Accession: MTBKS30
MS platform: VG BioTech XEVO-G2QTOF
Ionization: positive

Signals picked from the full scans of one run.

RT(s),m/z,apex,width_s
256,441.307,7.3e2,2
256,1006.503,1.5e3,2
256,590.279,1.1e3,3
256,449.113,1.1e3,1
256,463.328,9.6e2,1
256,1004.482,8.9e2,1
256,169.084,6.3e2,1
256,603.361,8.2e2,2
256,603.349,7.8e2,2
256,423.291,6.3e2,2
256,654.257,8.7e2,2
256,441.289,7.1e2,2
256,312.124,8.9e2,1
256,219.175,8.1e2,4
257,609.292,1.4e3,3
257,167.071,1.4e3,4
257,593.297,1.4e3,4
257,139.076,1.9e3,3
257,606.263,7.4e2,1
257,185.081,2.2e3,3
257,485.253,7.1e2,3
257,254.155,1.6e3,4
257,584.223,1.1e3,3
258,562.193,1.8e3,3
258,236.145,9.9e2,2
258,584.231,7.0e2,2
258,619.346,1.6e3,2
258,209.154,1.5e3,3
258,606.276,1.6e3,3
258,467.243,7.5e2,2
258,439.278,7.0e2,2
258,610.300,1.8e3,3
258,421.277,8.2e2,3
258,449.107,6.3e2,1
259,406.204,6.5e2,1
259,583.215,1.9e3,1
259,314.139,7.5e2,3
259,601.337,1.3e3,2
259,235.170,9.0e2,3
259,562.181,8.6e2,2
259,610.309,1.5e3,1
259,253.182,1.2e3,2
259,457.291,7.4e2,1
260,201.164,7.0e2,2
260,619.353,1.1e3,1
260,624.285,9.9e2,2
260,457.149,8.6e2,2
260,365.156,6.6e2,2
260,311.237,1.0e3,1
260,592.286,6.8e2,1
260,621.351,1.4e3,3
260,393.317,6.5e2,3
261,383.169,7.6e2,1
261,298.110,1.0e3,2
261,383.174,8.3e2,1
261,567.222,1.5e3,1
261,659.376,8.5e2,2
261,177.055,1.4e3,3
261,583.220,8.8e2,2
261,839.441,7.4e2,1
261,404.191,2.1e3,3
261,563.192,1.4e3,1
261,463.331,8.6e2,2
261,303.128,7.3e2,1
261,187.098,1.1e3,2
261,463.324,9.2e2,2
261,567.229,1.6e3,3
261,377.322,8.7e2,1
261,549.214,8.8e2,1
261,151.076,7.8e2,3
261,677.391,8.4e2,1
261,587.239,8.2e2,2
262,191.145,9.0e2,2
262,449.111,7.8e2,2
262,487.269,2.0e3,2
262,133.102,7.6e2,2
262,549.222,9.2e2,1
262,488.281,6.5e2,1
262,213.078,9.4e2,3
262,1205.483,6.3e2,2
262,592.206,1.7e3,3
262,564.204,7.2e2,1
262,209.152,6.3e2,2
262,470.261,1.0e3,2
262,311.238,7.5e2,1
262,487.271,1.9e3,2
262,544.218,6.4e2,3
263,287.057,1.4e3,3
263,330.136,9.4e2,3
263,187.095,8.1e2,1
263,526.209,1.2e3,6
263,451.250,1.0e3,2
263,564.195,7.6e2,2
263,191.143,9.1e2,1
263,141.092,6.9e2,4
263,345.135,1.4e3,3
263,195.066,7.7e2,2
263,219.176,1.1e3,5
264,201.165,9.9e2,4
264,467.232,6.2e2,2
